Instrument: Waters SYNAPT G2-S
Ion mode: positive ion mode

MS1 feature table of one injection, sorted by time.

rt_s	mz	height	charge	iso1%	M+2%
532	326.116	1.6e3	-	-	-
532	342.140	1.4e3	-	-	-
532	127.039	1.4e3	-	-	-
532	158.093	1.2e3	-	-	-
532	253.093	1.1e3	-	-	-
532	173.056	9.7e2	-	-	-
532	242.077	8.9e2	-	-	-
532	156.077	8.2e2	-	-	-
532	213.048	7.9e2	-	-	-
532	289.092	7.8e2	-	-	-
532	347.155	7.5e2	-	-	-
532	327.118	7.4e2	-	-	-
532	227.113	6.0e2	-	-	-
532	284.078	5.8e2	-	-	-
532	236.055	5.7e2	-	-	-
532	195.026	5.3e2	-	-	-
532	420.164	4.9e2	-	-	-
534	260.087	2.2e3	-	-	-
534	114.066	1.6e3	-	-	-
534	254.076	1.5e3	-	-	-
534	278.086	1.4e3	-	-	-
534	568.150	1.2e3	-	-	-
534	480.135	1.1e3	-	-	-
534	515.142	8.7e2	-	-	-
534	206.065	8.4e2	-	-	-
534	354.138	8.2e2	-	-	-
534	260.075	8.2e2	-	-	-
534	146.045	8.2e2	-	-	-
534	256.092	7.9e2	-	-	-
534	136.061	7.2e2	-	-	-
534	318.128	4.9e2	-	-	-
535	348.070	1.5e3	1	21	-
535	225.087	6.1e2	-	-	-
536	755.516	1.1e3	-	-	-
536	813.014	8.6e2	-	-	-
536	190.047	6.3e2	-	-	-
536	603.465	5.9e2	1	59	-
536	728.932	5.3e2	-	-	-
537	230.995	1.5e3	-	-	-
537	765.992	1.4e3	1	18	-
